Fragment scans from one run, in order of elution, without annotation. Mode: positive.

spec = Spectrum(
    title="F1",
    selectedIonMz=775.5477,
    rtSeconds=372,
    peakList=[(99.075,26),(115.072,30),(117.088,51),(157.103,26),(157.111,28),(175.132,60),(186.124,70),(214.133,20),(215.144,100),(233.172,22),(244.167,58),(270.707,23),(273.187,60),(302.206,86),(331.227,27),(389.252,24),(447.299,57),(496.325,20),(505.333,51),(561.373,22),(563.374,33),(621.428,26),(679.456,32),(771.584,32),(772.602,22),(773.532,23),(773.585,32),(775.543,33)]
)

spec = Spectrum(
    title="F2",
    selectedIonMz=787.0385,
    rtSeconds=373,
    peakList=[(81.026,2),(99.077,2),(175.129,3),(206.136,2),(227.198,2),(273.191,2),(281.252,3),(302.203,2),(365.137,11),(366.145,3),(505.332,2),(588.537,3),(606.547,2),(608.560,2),(621.417,2),(750.584,2),(783.055,2),(783.599,19),(783.658,4),(783.873,8),(784.055,4),(784.193,4),(784.543,10),(784.591,12),(784.873,4),(785.055,3),(785.529,22),(787.039,100)]
)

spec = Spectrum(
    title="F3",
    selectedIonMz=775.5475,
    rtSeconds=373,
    peakList=[(81.026,39),(99.077,42),(101.092,25),(115.073,44),(117.088,50),(157.102,52),(157.121,23),(175.132,100),(185.114,27),(186.123,73),(215.144,75),(233.173,43),(244.163,63),(273.187,68),(283.264,27),(302.208,57),(302.709,24),(389.249,45),(447.297,51),(505.337,43),(561.363,28),(563.374,49),(621.419,29),(679.461,51),(737.514,26),(772.013,36),(773.559,26),(775.548,47)]
)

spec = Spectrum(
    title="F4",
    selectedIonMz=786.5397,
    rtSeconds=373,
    peakList=[(99.079,2),(175.128,2),(215.145,2),(227.199,1),(244.162,1),(261.227,1),(302.208,1),(365.137,10),(366.139,3),(447.298,3),(563.383,2),(588.542,1),(604.533,2),(621.425,2),(679.467,3),(782.542,2),(782.622,9),(783.040,2),(783.550,8),(783.602,17),(783.873,7),(784.058,6),(784.199,4),(784.544,10),(784.591,7),(784.857,1),(785.021,2),(786.538,100)]
)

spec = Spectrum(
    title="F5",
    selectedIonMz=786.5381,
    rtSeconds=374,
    peakList=[(99.075,2),(175.129,1),(185.116,1),(215.145,2),(244.163,1),(273.189,3),(302.213,2),(365.138,8),(366.138,2),(433.338,1),(505.331,1),(563.383,1),(564.378,1),(604.536,2),(621.429,1),(680.470,1),(699.455,1),(775.548,1),(782.555,2),(782.618,9),(783.552,5),(783.600,10),(783.874,3),(784.060,4),(784.211,3),(784.571,5),(784.868,3),(786.538,100)]
)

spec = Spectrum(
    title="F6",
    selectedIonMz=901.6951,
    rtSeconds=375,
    peakList=[(83.041,1),(85.097,1),(108.081,1),(159.132,1),(166.123,1),(257.214,1),(271.264,1),(283.261,1),(284.264,2),(297.248,1),(301.045,1),(309.202,1),(366.130,1),(391.282,1),(409.306,1),(589.451,1),(635.337,1),(897.635,2),(897.725,5),(898.601,1),(898.665,3),(898.745,2),(898.953,1),(899.567,1),(899.677,3),(899.733,2),(899.782,1),(901.695,100)]
)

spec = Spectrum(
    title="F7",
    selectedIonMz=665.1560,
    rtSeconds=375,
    peakList=[(87.040,10),(99.077,14),(108.081,19),(115.071,22),(117.087,55),(137.103,8),(157.122,17),(159.141,9),(166.127,22),(175.131,41),(177.144,10),(185.151,9),(204.151,10),(221.137,7),(233.173,19),(234.176,11),(253.193,9),(291.219,8),(309.291,7),(325.202,9),(349.265,8),(425.308,7),(661.459,7),(661.534,19),(662.353,8),(662.471,16),(663.360,7),(663.519,100)]
)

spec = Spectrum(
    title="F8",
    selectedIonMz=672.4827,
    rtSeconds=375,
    peakList=[(81.028,24),(108.081,100),(115.073,58),(117.087,80),(137.105,60),(157.097,38),(157.117,33),(166.127,68),(175.132,90),(186.123,26),(195.157,28),(195.804,42),(204.154,28),(214.138,26),(215.145,62),(233.170,57),(245.132,26),(254.175,29),(272.170,25),(273.187,44),(448.300,32),(505.329,44),(563.374,32),(564.382,37),(669.482,80),(669.574,37),(670.524,39),(670.615,30)]
)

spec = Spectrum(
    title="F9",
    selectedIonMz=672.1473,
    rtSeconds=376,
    peakList=[(79.060,25),(81.026,29),(87.040,28),(99.078,34),(101.094,30),(108.082,77),(115.072,39),(117.088,100),(137.103,97),(157.120,43),(166.128,86),(175.132,58),(186.123,41),(195.147,25),(215.149,38),(224.171,27),(233.174,50),(254.174,22),(279.193,27),(291.215,32),(389.251,22),(411.362,27),(447.297,34),(563.370,31),(668.556,38),(669.496,39),(669.542,55),(670.534,40)]
)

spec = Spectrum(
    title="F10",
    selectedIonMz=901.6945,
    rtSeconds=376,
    peakList=[(85.099,1),(147.111,1),(148.120,1),(155.044,1),(199.165,1),(262.200,1),(278.210,1),(283.266,2),(284.267,2),(293.158,1),(331.775,1),(349.273,1),(358.292,1),(409.264,1),(470.356,1),(471.310,1),(479.456,1),(558.442,1),(563.375,1),(657.292,1),(897.659,3),(897.744,3),(898.656,2),(898.697,2),(899.533,1),(899.581,1),(899.659,3),(901.693,100)]
)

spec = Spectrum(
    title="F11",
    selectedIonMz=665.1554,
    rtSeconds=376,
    peakList=[(87.039,19),(99.076,23),(108.082,46),(115.070,26),(117.087,55),(118.091,16),(137.107,14),(157.124,10),(166.128,6),(175.135,36),(176.114,6),(177.115,7),(186.158,7),(195.147,8),(233.176,38),(262.194,8),(367.263,7),(385.230,8),(407.300,7),(608.388,7),(621.453,10),(661.347,6),(661.530,27),(662.387,9),(662.489,8),(662.536,16),(662.679,6),(663.521,100)]
)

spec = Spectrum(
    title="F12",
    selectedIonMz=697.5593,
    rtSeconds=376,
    peakList=[(103.070,2),(163.072,2),(173.076,2),(248.173,2),(259.148,2),(262.236,2),(286.859,2),(299.255,3),(302.214,2),(326.281,2),(360.241,2),(371.290,2),(380.757,2),(397.380,3),(411.367,3),(417.242,2),(421.343,3),(518.493,6),(519.488,3),(680.549,5),(693.527,2),(694.467,3),(694.520,7),(694.616,3),(695.423,3),(695.542,37),(695.677,3),(697.558,100)]
)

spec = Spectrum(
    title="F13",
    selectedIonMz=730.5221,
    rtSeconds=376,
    peakList=[(87.040,31),(99.076,21),(108.081,53),(115.071,33),(117.088,100),(137.106,50),(157.121,24),(166.125,58),(175.132,81),(185.112,18),(186.117,25),(195.144,22),(215.144,30),(224.170,23),(233.177,56),(253.187,21),(273.191,17),(283.262,35),(291.219,23),(447.304,17),(505.332,30),(548.501,27),(563.378,23),(621.418,27),(679.459,53),(727.523,35),(727.556,37),(728.567,35)]
)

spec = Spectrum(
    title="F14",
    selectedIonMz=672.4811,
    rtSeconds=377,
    peakList=[(81.027,24),(87.040,26),(99.075,40),(108.082,100),(115.071,26),(117.088,53),(137.105,54),(157.104,22),(157.117,27),(166.125,30),(175.130,63),(176.136,16),(177.118,14),(195.802,24),(196.134,21),(205.193,33),(206.138,18),(215.152,27),(215.818,16),(233.170,33),(234.180,21),(235.160,14),(273.188,18),(291.216,31),(389.258,33),(425.377,55),(447.290,19),(505.334,20)]
)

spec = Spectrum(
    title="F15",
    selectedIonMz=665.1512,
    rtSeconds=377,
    peakList=[(79.062,14),(81.065,8),(87.039,19),(99.078,21),(108.081,17),(115.073,20),(117.089,63),(137.104,14),(146.111,8),(159.138,7),(166.126,12),(173.115,8),(175.129,43),(176.140,9),(185.153,10),(233.174,34),(262.196,8),(280.171,6),(291.213,14),(361.239,7),(367.265,10),(425.312,12),(495.274,9),(622.463,7),(661.524,12),(662.352,8),(662.541,18),(663.517,100)]
)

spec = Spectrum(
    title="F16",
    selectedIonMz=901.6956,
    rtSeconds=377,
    peakList=[(145.102,1),(159.109,1),(176.127,1),(177.137,1),(284.262,1),(309.281,3),(363.152,1),(389.097,1),(407.396,1),(415.383,1),(519.324,1),(519.399,1),(551.412,1),(573.402,1),(589.414,1),(611.367,1),(677.976,1),(699.487,1),(865.618,1),(880.705,1),(897.640,2),(897.746,4),(898.642,2),(899.098,1),(899.377,1),(899.635,3),(899.685,4),(901.694,100)]
)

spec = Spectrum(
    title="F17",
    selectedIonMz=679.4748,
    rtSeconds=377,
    peakList=[(81.024,15),(99.075,19),(115.070,14),(117.088,36),(157.121,12),(175.131,25),(186.123,19),(233.174,18),(273.188,20),(302.207,18),(337.107,59),(338.107,17),(351.226,12),(351.730,14),(365.139,100),(366.135,21),(438.296,25),(447.297,19),(467.314,15),(467.818,14),(496.331,25),(524.343,14),(525.351,13),(603.442,34),(676.488,14),(676.524,17),(677.158,14),(677.518,24)]
)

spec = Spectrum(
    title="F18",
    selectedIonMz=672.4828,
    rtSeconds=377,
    peakList=[(99.078,26),(101.092,31),(108.083,63),(117.087,84),(137.102,82),(157.120,38),(166.125,40),(175.133,100),(186.122,44),(195.146,27),(195.803,23),(204.153,18),(205.196,51),(215.150,37),(233.174,71),(234.180,20),(235.162,22),(244.164,23),(253.847,16),(273.191,22),(281.245,16),(377.322,23),(389.256,21),(425.377,98),(426.388,22),(447.297,25),(505.337,31),(669.508,56)]
)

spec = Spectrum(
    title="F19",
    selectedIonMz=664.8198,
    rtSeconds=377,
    peakList=[(87.038,17),(99.076,25),(108.082,26),(115.071,30),(117.087,100),(134.085,7),(137.103,45),(157.119,32),(159.137,14),(166.126,29),(167.101,9),(175.132,75),(176.130,8),(195.149,20),(204.153,14),(227.200,7),(233.173,50),(269.249,7),(291.215,19),(349.268,9),(483.348,9),(552.338,9),(600.445,7),(661.348,25),(661.465,12),(661.543,13),(662.465,10),(662.540,16)]
)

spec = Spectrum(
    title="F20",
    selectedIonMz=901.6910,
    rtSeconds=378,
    peakList=[(81.068,1),(155.074,1),(157.096,1),(166.124,1),(181.193,1),(205.195,1),(232.214,1),(233.182,1),(265.169,1),(267.240,1),(283.267,4),(284.280,2),(285.259,1),(337.248,1),(369.207,1),(418.270,1),(457.306,1),(485.358,2),(757.663,1),(897.585,1),(897.656,2),(897.747,4),(898.555,1),(898.659,1),(898.729,2),(899.215,1),(899.669,6),(901.694,100)]
)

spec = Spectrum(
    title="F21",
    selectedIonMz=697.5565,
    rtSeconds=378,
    peakList=[(111.076,1),(169.118,1),(189.898,1),(191.177,1),(247.839,2),(281.138,1),(287.165,1),(295.171,1),(354.351,1),(364.933,1),(371.243,1),(396.392,1),(398.326,1),(467.312,2),(553.412,1),(661.573,1),(681.559,2),(684.432,1),(684.940,1),(693.504,2),(694.502,3),(694.556,2),(694.605,2),(695.090,2),(695.384,1),(695.544,19),(695.635,3),(697.560,100)]
)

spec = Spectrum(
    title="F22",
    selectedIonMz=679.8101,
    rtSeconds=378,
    peakList=[(117.085,15),(166.128,10),(175.129,10),(186.123,23),(197.102,11),(215.151,13),(215.174,10),(247.824,19),(248.167,13),(267.174,23),(337.109,67),(351.230,15),(365.136,100),(366.140,20),(380.245,17),(389.251,20),(395.369,17),(409.267,13),(437.282,12),(438.287,14),(438.805,11),(467.303,11),(496.329,11),(583.392,17),(603.438,18),(604.445,16),(677.478,20),(677.572,14)]
)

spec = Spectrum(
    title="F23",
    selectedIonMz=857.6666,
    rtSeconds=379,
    peakList=[(115.074,3),(117.087,5),(175.130,3),(189.154,2),(217.106,2),(227.163,2),(257.140,2),(270.183,2),(283.270,2),(291.135,2),(291.275,2),(356.068,2),(365.137,2),(407.307,2),(408.765,2),(423.359,2),(451.329,2),(779.565,2),(853.617,4),(853.711,2),(854.550,4),(854.644,7),(854.733,3),(855.530,2),(855.647,12),(855.720,2),(856.025,2),(857.667,100)]
)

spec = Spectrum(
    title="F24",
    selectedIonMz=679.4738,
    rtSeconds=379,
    peakList=[(85.096,9),(99.076,11),(101.091,10),(117.085,12),(157.132,10),(244.162,12),(247.829,11),(251.183,9),(267.177,15),(337.106,42),(338.102,16),(365.138,100),(366.140,27),(380.242,17),(389.257,10),(409.270,15),(409.764,12),(438.288,25),(438.789,14),(447.285,12),(467.314,58),(467.817,13),(525.348,12),(554.878,11),(603.439,11),(624.487,9),(676.945,10),(677.500,25)]
)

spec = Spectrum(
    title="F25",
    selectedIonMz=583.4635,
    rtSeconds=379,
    peakList=[(95.084,3),(107.081,3),(125.095,3),(162.137,3),(167.107,3),(173.131,5),(205.190,4),(215.173,3),(251.183,3),(255.233,3),(259.174,2),(300.286,3),(393.367,3),(395.369,34),(396.363,5),(397.370,3),(403.358,3),(405.278,3),(412.366,3),(413.382,10),(421.356,7),(425.377,3),(558.012,7),(566.464,3),(580.475,3),(581.423,9),(581.441,8),(583.455,100)]
)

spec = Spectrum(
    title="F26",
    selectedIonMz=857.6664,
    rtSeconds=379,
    peakList=[(117.093,1),(127.078,1),(183.208,1),(205.163,1),(243.142,1),(261.115,1),(283.262,1),(285.265,2),(320.082,1),(322.175,1),(325.266,2),(377.314,2),(389.771,1),(405.149,1),(409.262,1),(411.365,3),(429.375,4),(638.393,1),(779.540,2),(853.564,2),(853.641,6),(853.722,5),(854.548,4),(854.613,4),(854.654,3),(854.703,3),(855.659,6),(857.669,100)]
)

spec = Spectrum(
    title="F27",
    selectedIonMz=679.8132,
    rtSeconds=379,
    peakList=[(81.027,17),(87.037,13),(108.079,12),(117.091,18),(175.131,33),(247.833,21),(248.165,13),(251.178,12),(337.103,71),(342.219,18),(365.137,100),(366.141,24),(380.251,13),(389.251,12),(400.271,13),(438.285,23),(447.293,20),(467.315,14),(467.809,16),(496.325,16),(525.354,25),(554.368,14),(583.898,13),(603.400,12),(603.443,45),(677.443,15),(677.503,30),(677.572,18)]
)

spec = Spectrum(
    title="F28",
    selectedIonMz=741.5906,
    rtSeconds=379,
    peakList=[(99.077,9),(117.085,3),(175.129,6),(215.159,4),(233.174,5),(267.168,3),(273.199,3),(291.216,4),(372.743,3),(380.247,3),(409.267,7),(411.364,5),(429.080,5),(434.300,3),(467.315,5),(467.812,4),(496.834,4),(525.350,5),(525.849,5),(554.868,5),(563.388,4),(736.482,3),(737.493,4),(737.587,11),(738.511,3),(738.590,23),(739.566,25),(741.588,100)]
)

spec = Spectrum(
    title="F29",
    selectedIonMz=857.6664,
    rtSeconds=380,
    peakList=[(81.073,1),(101.070,1),(151.129,1),(196.150,1),(199.160,1),(255.174,1),(283.268,1),(284.259,1),(292.985,1),(316.288,1),(349.771,1),(375.221,1),(413.369,1),(427.379,1),(429.757,1),(522.886,1),(545.416,1),(621.394,1),(666.469,1),(741.504,1),(835.615,1),(853.646,4),(853.718,3),(854.620,3),(855.542,2),(855.643,5),(855.713,1),(857.668,100)]
)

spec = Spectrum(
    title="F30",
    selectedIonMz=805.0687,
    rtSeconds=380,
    peakList=[(81.025,27),(99.077,26),(115.071,26),(117.087,86),(157.120,30),(175.132,71),(186.125,100),(214.136,26),(215.145,35),(233.172,38),(243.156,33),(244.165,44),(273.192,25),(302.208,44),(309.275,54),(310.286,24),(389.253,48),(418.285,29),(447.285,38),(679.461,26),(680.464,22),(737.500,43),(801.529,24),(801.570,25),(801.608,42),(802.548,28),(802.629,39),(803.563,28)]
)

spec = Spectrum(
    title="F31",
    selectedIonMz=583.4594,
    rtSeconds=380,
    peakList=[(121.099,7),(137.127,4),(151.145,3),(175.144,5),(189.160,3),(191.173,3),(205.193,7),(217.197,4),(267.156,6),(307.260,4),(309.259,4),(313.090,3),(325.277,3),(373.237,4),(397.365,3),(405.351,4),(407.367,6),(423.299,5),(423.362,88),(424.367,42),(425.377,17),(426.382,6),(546.492,4),(558.017,10),(580.468,3),(581.422,11),(581.470,8),(583.454,100)]
)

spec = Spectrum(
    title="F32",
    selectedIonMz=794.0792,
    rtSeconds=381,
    peakList=[(87.039,20),(99.077,22),(101.089,19),(108.082,55),(115.070,24),(117.088,61),(137.104,26),(145.121,11),(157.123,17),(159.133,14),(166.125,18),(175.131,84),(195.154,15),(204.150,25),(224.174,11),(233.174,100),(262.195,24),(283.264,33),(291.221,12),(292.217,11),(320.235,17),(349.260,19),(425.310,13),(542.402,12),(790.551,11),(791.579,25),(792.541,12),(792.574,13)]
)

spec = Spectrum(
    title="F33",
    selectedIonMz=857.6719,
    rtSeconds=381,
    peakList=[(163.111,1),(175.130,1),(189.146,1),(241.218,1),(261.143,1),(262.137,1),(283.260,4),(284.276,1),(285.271,1),(291.219,2),(365.199,1),(371.241,1),(438.291,1),(545.460,1),(546.426,1),(549.337,1),(557.351,1),(692.489,1),(779.546,1),(816.055,1),(833.518,1),(853.631,3),(853.716,3),(854.630,3),(854.712,1),(855.634,4),(855.725,1),(857.668,100)]
)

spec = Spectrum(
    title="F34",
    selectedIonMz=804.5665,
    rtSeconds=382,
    peakList=[(99.076,39),(101.091,39),(115.072,26),(117.088,100),(157.101,44),(175.132,51),(185.118,32),(186.124,83),(214.137,35),(215.146,66),(233.175,48),(243.157,32),(244.164,85),(273.185,90),(302.207,83),(302.711,35),(331.229,53),(389.254,33),(447.298,51),(505.331,43),(621.416,28),(622.419,30),(679.461,51),(680.461,26),(737.501,25),(801.045,30),(801.545,27),(801.568,30)]
)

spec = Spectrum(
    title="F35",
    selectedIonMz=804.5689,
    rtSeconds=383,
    peakList=[(99.076,41),(101.092,23),(115.071,27),(117.087,65),(157.099,27),(157.121,34),(175.131,50),(185.114,31),(186.123,89),(206.139,23),(215.145,100),(233.175,40),(244.165,82),(273.187,74),(302.209,50),(331.223,32),(360.250,26),(389.258,33),(447.294,28),(505.335,52),(563.376,30),(621.417,29),(679.459,38),(795.550,28),(800.536,35),(801.036,41),(801.565,56),(802.572,24)]
)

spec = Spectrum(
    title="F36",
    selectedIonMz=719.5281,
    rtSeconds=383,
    peakList=[(101.091,4),(108.083,16),(115.073,8),(117.088,19),(137.105,4),(166.127,5),(175.131,17),(204.154,4),(233.179,6),(281.260,5),(291.219,6),(309.282,9),(310.273,4),(383.134,5),(439.202,14),(495.264,23),(496.281,5),(551.327,29),(552.329,8),(607.392,38),(608.399,7),(645.498,6),(663.454,100),(664.457,23),(687.505,16),(688.502,6),(716.536,4),(719.527,30)]
)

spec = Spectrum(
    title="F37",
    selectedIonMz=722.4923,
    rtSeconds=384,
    peakList=[(87.038,2),(108.081,7),(115.071,4),(117.087,19),(137.104,4),(157.122,2),(166.125,4),(175.130,9),(195.145,3),(233.176,7),(291.217,3),(327.080,4),(383.142,4),(439.207,6),(495.267,25),(496.273,6),(551.329,34),(552.329,15),(553.334,2),(607.392,37),(608.393,22),(609.407,3),(663.454,100),(664.459,39),(665.460,7),(685.432,7),(686.433,2),(719.528,5)]
)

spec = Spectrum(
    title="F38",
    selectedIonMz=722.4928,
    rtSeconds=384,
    peakList=[(87.039,2),(99.077,2),(108.084,5),(115.072,2),(117.087,8),(157.116,2),(175.131,7),(204.154,2),(233.174,2),(262.193,2),(291.214,2),(327.077,3),(383.143,6),(439.203,9),(440.206,3),(495.265,20),(496.271,9),(551.329,33),(552.332,16),(607.391,42),(608.395,20),(609.406,3),(663.357,2),(663.455,100),(664.458,57),(665.459,6),(685.439,9),(686.438,2)]
)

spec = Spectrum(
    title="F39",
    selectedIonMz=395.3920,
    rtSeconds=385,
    peakList=[(83.078,21),(85.097,77),(97.097,39),(107.081,24),(113.131,28),(119.082,25),(133.096,43),(145.095,42),(147.114,50),(149.131,41),(157.098,23),(159.112,84),(160.121,27),(163.150,23),(201.161,26),(213.165,24),(238.137,23),(241.198,29),(247.249,29),(255.218,29),(261.256,36),(275.278,32),(283.268,51),(289.292,27),(290.291,25),(333.281,22),(393.220,42),(393.315,100)]
)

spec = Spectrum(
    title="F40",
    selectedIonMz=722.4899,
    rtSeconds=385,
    peakList=[(101.091,1),(108.082,3),(117.088,6),(137.106,1),(166.128,3),(175.129,6),(199.168,1),(233.173,3),(251.047,1),(291.213,1),(327.083,2),(383.140,7),(439.204,10),(440.206,2),(495.267,23),(496.273,7),(497.276,1),(551.330,32),(552.331,15),(553.336,3),(607.392,47),(608.395,20),(609.397,3),(663.455,100),(664.456,50),(665.461,12),(666.464,1),(685.437,12)]
)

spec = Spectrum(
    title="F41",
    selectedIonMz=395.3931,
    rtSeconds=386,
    peakList=[(81.064,19),(83.080,7),(93.065,7),(109.097,11),(119.081,8),(121.098,11),(133.100,14),(137.129,11),(145.098,18),(157.095,15),(159.114,19),(161.129,20),(171.115,16),(173.150,7),(175.145,8),(195.211,11),(199.147,9),(201.160,11),(213.155,7),(255.204,11),(261.262,12),(265.251,9),(268.182,23),(275.274,11),(283.272,14),(329.356,7),(393.206,7),(393.317,100)]
)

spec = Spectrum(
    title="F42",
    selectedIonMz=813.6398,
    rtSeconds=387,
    peakList=[(151.081,2),(175.132,2),(186.125,2),(217.103,2),(225.128,2),(239.091,2),(244.165,2),(273.188,3),(281.180,2),(283.260,4),(309.283,3),(345.234,2),(355.071,2),(381.247,2),(409.260,2),(422.300,2),(485.285,2),(505.338,2),(565.381,2),(663.443,3),(679.461,2),(758.033,2),(795.184,2),(809.606,3),(809.690,3),(810.612,6),(811.624,15),(813.642,100)]
)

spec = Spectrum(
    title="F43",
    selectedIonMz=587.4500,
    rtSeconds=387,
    peakList=[(89.053,5),(92.055,3),(118.057,3),(177.166,4),(216.187,3),(269.245,5),(281.256,3),(290.160,3),(297.241,4),(325.285,4),(393.355,4),(411.364,100),(412.367,33),(413.380,5),(429.371,4),(435.339,3),(513.416,12),(555.423,37),(556.426,12),(557.433,5),(558.019,16),(566.521,3),(584.345,5),(584.450,7),(584.506,3),(585.383,5),(585.473,17),(587.449,66)]
)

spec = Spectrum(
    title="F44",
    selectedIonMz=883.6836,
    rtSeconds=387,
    peakList=[(101.077,2),(117.092,5),(217.104,87),(218.108,16),(219.110,3),(221.130,2),(227.202,2),(227.237,3),(258.210,2),(283.258,11),(284.266,3),(307.262,2),(309.279,5),(310.284,2),(851.355,2),(879.638,3),(879.695,3),(879.762,2),(880.272,2),(880.597,4),(880.678,2),(880.719,2),(881.093,3),(881.632,8),(881.679,2),(881.749,2),(882.096,2),(883.679,100)]
)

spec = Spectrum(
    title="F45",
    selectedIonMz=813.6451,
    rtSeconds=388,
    peakList=[(175.130,1),(214.153,1),(227.201,2),(239.062,1),(283.259,2),(284.270,1),(296.199,1),(299.294,1),(302.702,1),(307.260,1),(309.280,2),(311.212,1),(355.067,1),(356.072,1),(365.133,1),(411.350,2),(647.079,1),(809.545,1),(809.599,2),(809.706,3),(810.597,2),(810.651,1),(810.695,2),(810.722,3),(811.429,1),(811.470,1),(811.626,10),(813.641,100)]
)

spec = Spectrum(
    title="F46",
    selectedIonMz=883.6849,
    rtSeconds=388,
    peakList=[(81.063,3),(85.097,2),(175.134,2),(217.102,64),(217.190,3),(218.102,4),(219.111,3),(283.264,9),(284.269,3),(309.279,7),(310.284,3),(311.288,2),(327.294,2),(397.390,2),(423.380,2),(686.468,2),(714.131,2),(879.603,2),(879.650,3),(879.731,9),(880.599,7),(880.680,3),(880.964,3),(881.098,3),(881.528,2),(881.577,3),(881.619,4),(883.682,100)]
)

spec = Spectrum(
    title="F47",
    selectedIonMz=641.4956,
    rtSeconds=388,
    peakList=[(135.083,3),(137.142,4),(173.115,3),(209.188,5),(217.101,4),(234.176,3),(255.234,4),(269.245,4),(281.251,6),(283.263,29),(299.119,4),(307.252,4),(309.135,4),(325.198,5),(326.205,4),(333.301,4),(391.304,4),(411.353,5),(412.365,4),(559.457,4),(603.401,4),(637.512,4),(638.428,5),(638.534,6),(639.426,4),(639.473,7),(639.532,8),(641.498,100)]
)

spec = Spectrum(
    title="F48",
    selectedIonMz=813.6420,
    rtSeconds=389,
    peakList=[(117.087,1),(125.078,1),(186.122,1),(215.146,1),(217.111,1),(227.196,2),(244.173,1),(251.165,1),(283.259,1),(284.266,3),(307.264,1),(309.275,1),(313.201,1),(330.215,1),(355.076,2),(389.778,1),(411.366,1),(483.158,1),(492.253,1),(557.395,1),(583.401,1),(809.613,2),(809.689,3),(810.578,2),(810.613,2),(810.690,3),(811.625,12),(813.643,100)]
)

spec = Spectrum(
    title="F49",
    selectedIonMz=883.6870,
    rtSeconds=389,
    peakList=[(176.119,1),(217.103,28),(218.106,3),(231.207,1),(232.180,1),(283.265,4),(284.265,1),(293.161,1),(309.283,2),(310.290,2),(339.242,1),(472.366,1),(598.391,1),(665.440,1),(852.578,1),(879.563,1),(879.654,4),(879.728,3),(880.606,4),(880.663,2),(880.731,1),(880.956,2),(881.093,2),(881.578,1),(881.676,2),(881.717,1),(882.095,3),(883.684,100)]
)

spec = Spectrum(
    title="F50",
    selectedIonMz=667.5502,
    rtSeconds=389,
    peakList=[(87.039,8),(99.076,18),(101.091,8),(108.082,31),(115.075,12),(117.087,45),(118.088,4),(137.103,17),(157.119,5),(166.125,17),(175.131,36),(176.134,5),(195.146,6),(215.143,5),(233.173,20),(291.217,10),(349.259,5),(483.352,5),(495.262,6),(496.270,17),(551.325,8),(552.329,22),(553.339,5),(608.391,20),(664.463,27),(665.455,13),(665.530,12),(667.549,100)]
)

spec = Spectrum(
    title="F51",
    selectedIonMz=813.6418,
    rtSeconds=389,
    peakList=[(117.086,1),(149.080,1),(177.108,1),(227.200,1),(233.173,1),(283.264,2),(284.267,2),(285.268,1),(307.261,2),(308.269,1),(309.284,2),(311.229,1),(323.177,1),(323.275,1),(337.105,1),(467.320,1),(473.346,1),(499.344,1),(500.372,1),(583.390,1),(793.591,1),(809.597,2),(809.686,2),(810.602,1),(810.691,2),(811.552,2),(811.621,13),(813.641,100)]
)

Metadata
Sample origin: Homo sapiens
Instrument: maXis
Material: skin
Clinical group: healthy
Project: DrugMetabolism
